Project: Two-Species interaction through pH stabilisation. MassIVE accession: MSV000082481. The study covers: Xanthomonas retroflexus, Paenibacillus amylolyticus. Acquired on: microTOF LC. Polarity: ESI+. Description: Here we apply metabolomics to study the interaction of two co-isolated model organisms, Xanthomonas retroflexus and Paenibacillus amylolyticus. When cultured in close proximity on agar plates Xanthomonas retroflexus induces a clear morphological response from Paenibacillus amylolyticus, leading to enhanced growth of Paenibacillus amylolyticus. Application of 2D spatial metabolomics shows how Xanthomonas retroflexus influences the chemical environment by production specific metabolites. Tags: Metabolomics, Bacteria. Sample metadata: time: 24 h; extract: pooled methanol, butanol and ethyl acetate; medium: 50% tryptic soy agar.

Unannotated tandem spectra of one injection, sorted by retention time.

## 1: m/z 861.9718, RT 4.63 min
    169.1342:76
    183.1506:29
    197.1285:26
    211.1474:45
    231.1731:86
    241.0854:18
    324.2331:20
    338.1382:74
    339.1383:19
    409.2096:64
    437.2058:100
    438.2070:26
    441.3108:32
    500.2910:37
    500.9613:20
    550.2876:28
    595.3313:23
    649.8212:38
    650.3224:23
    651.8740:24
    740.8911:21
    741.3984:20
    741.9357:19
    754.8928:46
    755.3919:27
    755.8984:18
    812.4641:21
    812.9584:18

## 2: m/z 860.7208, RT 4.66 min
    169.1350:72
    183.1507:28
    197.1282:22
    211.1467:34
    231.1736:74
    241.0842:16
    324.2331:17
    338.1370:74
    339.1378:12
    409.2105:70
    410.2154:15
    437.2065:100
    438.2089:24
    441.3105:31
    442.3111:12
    500.2905:29
    550.2932:27
    649.8210:25
    650.3247:22
    651.8757:12
    740.8936:18
    741.3951:18
    741.9434:14
    742.4523:13
    754.8901:26
    755.3939:26
    812.4564:15
    812.9603:13

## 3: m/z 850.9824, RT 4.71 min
    169.1339:37
    170.1379:5
    183.1495:20
    197.1279:9
    211.1454:27
    231.1711:49
    232.1716:5
    310.2167:6
    324.2295:13
    338.1351:49
    339.1384:7
    367.2334:5
    409.2077:49
    410.2145:13
    437.2032:100
    438.2062:22
    441.3039:21
    442.3060:6
    461.2688:8
    510.8026:6
    517.8142:6
    550.2858:20
    551.2935:7
    607.3097:8
    616.3730:5
    616.8493:5
    630.8453:5
    711.4051:5

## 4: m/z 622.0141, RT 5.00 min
    269.9406:9
    288.9344:9
    289.9478:14
    291.9373:11
    309.9548:10
    329.9624:16
    331.9571:21
    333.9497:9
    349.9641:10
    351.9579:16
    371.9644:8
    393.9704:50
    411.9807:11
    413.9774:15
    415.9692:15
    455.9860:28
    475.9941:35
    477.9843:52
    478.9902:9
    540.0073:100
    558.0166:32

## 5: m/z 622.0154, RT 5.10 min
    168.0032:12
    245.9377:8
    287.9485:9
    290.9312:9
    309.9500:9
    331.9544:12
    349.9654:8
    351.9684:14
    352.9391:7
    353.9543:11
    373.9636:8
    393.9712:29
    411.9793:8
    413.9757:18
    415.9756:28
    455.9835:26
    457.9783:12
    475.9936:26
    477.9866:49
    540.0062:100
    541.0076:8
    558.0167:29

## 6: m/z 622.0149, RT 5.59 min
    245.9432:14
    267.9425:10
    287.9460:12
    289.9417:17
    290.9262:10
    329.9590:10
    331.9533:21
    351.9657:13
    352.9429:11
    391.9742:10
    393.9740:47
    395.9707:11
    413.9770:25
    415.9745:29
    455.9857:37
    457.9800:14
    475.9912:45
    477.9877:49
    478.9967:11
    540.0104:100
    541.0046:11
    558.0190:30

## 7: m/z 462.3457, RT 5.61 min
    102.0906:8
    210.1161:7
    219.1750:42
    220.1784:10
    266.1770:40
    267.1811:6
    306.2090:9
    322.2426:11
    362.2703:100
    363.2754:26

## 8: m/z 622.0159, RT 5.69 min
    125.9902:12
    227.9265:12
    245.9395:10
    250.9182:9
    269.9372:22
    274.9344:10
    287.9478:18
    289.9469:16
    309.9540:10
    311.9566:8
    329.9615:9
    331.9552:18
    351.9627:17
    393.9682:28
    395.9616:9
    413.9778:25
    415.9741:17
    455.9832:23
    475.9969:22
    477.9890:43
    540.0051:100
    541.0081:11
    558.0202:31

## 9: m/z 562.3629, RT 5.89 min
    102.0881:4
    123.1168:5
    219.1750:24
    220.1789:6
    266.1769:5
    306.2066:5
    322.2342:5
    362.2716:100
    363.2747:26
    364.2753:4
    388.2896:6

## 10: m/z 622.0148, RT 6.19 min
    245.9357:10
    247.9291:11
    267.9412:12
    269.9403:12
    287.9526:13
    289.9477:18
    290.9279:12
    309.9524:11
    329.9606:13
    331.9585:16
    351.9655:15
    373.9707:14
    393.9727:34
    413.9795:18
    415.9723:23
    455.9904:29
    475.9935:37
    477.9897:61
    540.0085:100
    541.0139:18
    558.0182:26

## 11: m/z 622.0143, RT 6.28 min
    267.9454:8
    269.9395:13
    287.9464:10
    289.9480:19
    331.9618:14
    351.9616:12
    393.9729:21
    413.9778:16
    415.9732:16
    455.9865:25
    475.9964:24
    477.9856:34
    540.0064:100
    541.0070:8
    558.0182:25

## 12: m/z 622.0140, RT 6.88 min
    311.9540:13
    331.9559:19
    351.9609:13
    393.9742:34
    413.9741:10
    415.9773:13
    455.9840:27
    475.9923:26
    477.9879:37
    540.0063:100
    541.0118:16
    558.0208:32

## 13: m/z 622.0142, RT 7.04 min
    289.9442:19
    311.9558:19
    331.9550:21
    351.9585:18
    353.9558:14
    393.9767:30
    413.9752:19
    415.9727:17
    455.9877:33
    457.9836:15
    475.9938:38
    477.9885:49
    540.0076:100
    541.0088:17
    558.0165:34

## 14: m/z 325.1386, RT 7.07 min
    105.0359:3
    129.0704:3
    152.0637:12
    153.0691:4
    165.0705:15
    166.0767:10
    167.0858:100
    168.0889:17
    176.0614:7
    177.0699:34
    178.0791:52
    179.0849:46
    180.0914:7
    181.0713:3
    194.0746:18
    195.0811:96
    196.0859:19
    204.0893:4
    205.0671:87
    206.0696:14
    223.0775:86
    224.0805:14
    233.0629:34
    234.0670:6
    251.0975:6

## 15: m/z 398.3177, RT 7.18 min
    98.0581:5
    128.0700:5
    138.1276:16
    166.1247:8
    184.1330:37
    185.1357:7
    212.1310:4
    230.1384:6
    352.3223:100
    353.3241:25

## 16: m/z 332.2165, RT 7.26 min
    229.1461:2
    244.1709:3
    245.1745:2
    256.1697:2
    258.1544:7
    270.1840:8
    271.1922:6
    286.2190:44
    287.2220:10
    314.2131:100
    315.2169:21
    316.2198:2

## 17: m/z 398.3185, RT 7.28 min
    138.1273:16
    166.1224:7
    184.1343:29
    212.1288:5
    230.1412:5
    352.3217:100
    353.3258:21
    354.3307:5

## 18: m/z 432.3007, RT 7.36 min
    119.0841:3
    120.0834:4
    172.1136:15
    173.1123:3
    200.1079:12
    218.1191:40
    219.1225:4
    246.1143:10
    386.3068:100
    387.3088:28
    388.3127:4

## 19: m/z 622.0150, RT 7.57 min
    212.9165:6
    267.9379:7
    269.9391:10
    287.9503:7
    289.9459:13
    292.9310:6
    309.9608:7
    329.9604:7
    331.9565:15
    333.9516:7
    351.9588:14
    352.9408:10
    353.9587:8
    393.9722:22
    411.9826:11
    413.9732:16
    415.9749:12
    455.9841:19
    475.9963:27
    477.9861:43
    540.0063:100
    541.0017:13
    558.0137:29
    602.0123:6

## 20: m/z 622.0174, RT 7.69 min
    267.9445:18
    289.9496:14
    329.9604:10
    331.9502:21
    351.9594:15
    353.9527:10
    393.9731:30
    395.9642:10
    413.9743:28
    415.9786:10
    455.9856:19
    457.9877:11
    475.9927:25
    477.9863:54
    540.0065:100
    541.0064:20
    558.0176:48

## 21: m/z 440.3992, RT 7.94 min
    102.0910:7
    283.2645:75
    284.2701:18
    285.2693:3
    300.2912:16
    301.2961:5
    340.3230:100
    341.3250:27
    342.3282:3

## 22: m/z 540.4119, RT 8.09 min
    102.0896:7
    123.1166:6
    283.2644:42
    284.2683:7
    300.2924:4
    340.3230:100
    341.3266:23
    342.3278:3
    366.3346:6
    367.3419:4

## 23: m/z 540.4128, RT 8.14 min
    102.0913:4
    123.1177:4
    283.2641:38
    284.2702:7
    300.2917:4
    340.3236:100
    341.3269:21
    366.3398:6
    367.3377:2

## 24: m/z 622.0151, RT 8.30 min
    269.9390:18
    287.9497:15
    289.9501:25
    291.9377:12
    331.9569:18
    349.1795:15
    351.9596:14
    393.9688:46
    413.9777:21
    415.9729:22
    455.9883:19
    457.9857:15
    476.0013:18
    477.9889:45
    540.0080:100
    541.0186:16
    558.0173:40
    619.4441:14
    620.4426:14

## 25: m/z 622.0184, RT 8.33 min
    245.9353:14
    274.9359:14
    289.9457:10
    291.9385:13
    309.9594:11
    311.9461:11
    331.9563:21
    351.9617:18
    393.9738:28
    413.9810:23
    415.9748:15
    455.9870:19
    475.9949:27
    477.9930:32
    540.0098:100
    541.0085:17
    558.0176:30
    619.4375:12

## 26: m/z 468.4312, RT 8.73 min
    102.0901:7
    311.2957:71
    312.2999:12
    328.3217:19
    329.3247:2
    368.3533:100
    369.3559:23
    370.3614:4
    412.3781:2

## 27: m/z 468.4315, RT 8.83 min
    102.0901:4
    311.2951:65
    312.3005:13
    328.3221:16
    329.3267:2
    368.3532:100
    369.3549:20
    370.3620:3

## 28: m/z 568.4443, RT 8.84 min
    102.0899:4
    123.1177:3
    311.2956:29
    312.3006:5
    328.3208:2
    368.3541:100
    369.3565:21
    370.3589:3
    394.3705:5

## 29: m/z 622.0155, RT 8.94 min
    245.9425:20
    269.9389:12
    289.9445:16
    331.9564:14
    351.9695:14
    393.9719:22
    413.9782:18
    415.9770:18
    455.9908:15
    457.9857:12
    475.9977:19
    477.9885:39
    540.0071:100
    541.0037:19
    558.0198:27

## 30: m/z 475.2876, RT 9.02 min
    251.0484:95
    252.0515:11
    307.1108:100
    308.1138:14
    363.1731:61
    364.1770:11
    365.1779:2

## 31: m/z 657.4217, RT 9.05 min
    107.0448:5
    119.0894:4
    149.0609:5
    163.1130:12
    203.1069:12
    219.1751:13
    259.1710:100
    260.1736:20
    263.1287:4
    267.1253:86
    268.1308:11
    323.1861:73
    324.1905:20
    379.2521:4
    415.1785:17
    416.1795:6
    433.1834:4
    471.2383:13
    527.3032:10
    528.2999:4

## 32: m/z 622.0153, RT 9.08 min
    289.9515:15
    331.9532:18
    393.9704:26
    413.9778:22
    415.9743:16
    455.9841:32
    475.9952:34
    477.9868:29
    540.0068:100
    541.0058:14
    558.0204:34

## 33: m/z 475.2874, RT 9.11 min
    251.0483:95
    252.0495:10
    307.1104:100
    308.1141:15
    363.1732:64
    364.1762:13
    365.1783:3
    419.2303:2

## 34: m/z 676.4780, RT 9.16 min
    219.2094:5
    237.2213:10
    268.2630:9
    280.2684:4
    299.2611:11
    311.2556:3
    535.4723:100
    536.4728:42
    537.4807:20
    538.4929:5

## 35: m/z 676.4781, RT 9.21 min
    109.1003:6
    123.1180:3
    137.1301:4
    219.2138:3
    237.2225:9
    268.2649:9
    280.2635:3
    299.2586:5
    311.2573:5
    535.4714:100
    536.4716:32
    537.4814:19
    538.4866:5

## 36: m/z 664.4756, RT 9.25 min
    207.2142:8
    268.2624:15
    299.2610:17
    326.7708:5
    521.4542:12
    522.4602:5
    523.4711:100
    524.4725:37
    525.4830:5

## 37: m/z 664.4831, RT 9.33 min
    268.2645:11
    299.2635:9
    521.4545:13
    522.4704:5
    523.4707:100
    524.4764:32
    525.4711:5

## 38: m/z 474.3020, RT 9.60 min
    250.0647:34
    251.0572:5
    306.1269:59
    307.1259:12
    362.1892:100
    363.1898:25
    364.1917:3
    418.2508:10
    419.2485:3

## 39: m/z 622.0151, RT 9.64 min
    269.9406:18
    274.9343:17
    331.9579:19
    351.9580:17
    393.9721:39
    413.9810:17
    415.9758:25
    455.9877:22
    475.9958:26
    477.9889:43
    540.0078:100
    558.0154:31

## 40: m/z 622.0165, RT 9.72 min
    289.9371:16
    307.2077:20
    331.9507:29
    363.2636:49
    364.2677:15
    381.2771:100
    382.2784:28
    393.9721:34
    413.9792:19
    415.9726:16
    455.9836:28
    475.9933:21
    477.9856:39
    540.0070:96
    540.9982:15
    558.0195:29

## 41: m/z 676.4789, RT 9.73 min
    95.0832:4
    109.0996:5
    135.1184:4
    219.2108:4
    225.2241:4
    237.2223:7
    268.2625:8
    280.2628:10
    299.2620:10
    311.2595:4
    535.4722:100
    536.4719:49
    537.4835:25
    538.4905:4

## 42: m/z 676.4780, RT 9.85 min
    123.1185:3
    219.2136:3
    225.2252:3
    237.2225:11
    268.2642:7
    280.2666:8
    299.2633:7
    311.2617:5
    535.4738:100
    536.4773:38
    537.4860:20
    538.4897:5

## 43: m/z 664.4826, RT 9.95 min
    123.1177:4
    225.2238:5
    268.2677:12
    299.2613:10
    521.4545:12
    522.4694:6
    523.4744:100
    524.4771:33
    525.4785:6

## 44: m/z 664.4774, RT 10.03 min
    109.1002:4
    225.2282:3
    268.2648:10
    299.2602:10
    521.4556:10
    522.4590:5
    523.4709:100
    524.4736:30
    525.4785:6

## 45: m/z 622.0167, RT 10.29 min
    204.9755:7
    243.9365:5
    247.9273:10
    259.1719:7
    269.9397:8
    274.9344:6
    287.9497:6
    289.9432:15
    331.9545:18
    333.9484:10
    351.9623:11
    352.9399:6
    371.9694:7
    373.9684:6
    393.9708:30
    413.9752:20
    415.9761:15
    455.9870:15
    457.9790:7
    475.9919:25
    476.9890:6
    477.9885:48
    478.9906:8
    529.3622:6
    540.0059:100
    541.0098:16
    558.0190:28
    585.4348:6

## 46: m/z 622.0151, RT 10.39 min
    269.9371:17
    289.9480:20
    290.9306:16
    331.9543:26
    333.9488:14
    351.9574:15
    393.9746:24
    415.9829:17
    455.9888:27
    475.9951:25
    477.9876:41
    540.0069:100
    558.0149:34

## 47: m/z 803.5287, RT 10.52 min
    301.1436:14
    413.2666:100
    414.2694:28
    415.2693:4

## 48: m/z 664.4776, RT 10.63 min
    95.0854:8
    109.1023:5
    137.1293:5
    225.2221:4
    268.2654:17
    299.2620:11
    326.3424:8
    521.4594:9
    522.4531:7
    523.4713:100
    524.4735:42
    525.4803:6

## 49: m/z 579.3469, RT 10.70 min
    337.0989:16
    371.1872:7
    393.1630:39
    394.1611:12
    409.1593:7
    449.2229:100
    450.2268:33
    465.2178:11
    505.2852:98
    506.2898:25
    507.2853:6
    561.3494:5

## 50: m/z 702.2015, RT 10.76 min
    149.0451:5
    167.0544:4
    207.0331:6
    223.0644:32
    224.0653:6
    225.0455:18
    266.9998:14
    281.0525:18
    282.0517:5
    285.0099:30
    286.0113:7
    287.0096:4
    297.0842:6
    299.0622:42
    300.0636:9
    301.0606:4
    341.0182:15
    342.0201:4
    355.0701:100
    356.0720:25
    357.0691:15
    359.0303:39
    360.0304:11
    361.0272:5
    371.1036:9
    372.1005:4
    429.0869:11
    430.0885:4

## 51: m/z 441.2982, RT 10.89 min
    437.3256:46
    438.3270:100
    439.3296:19
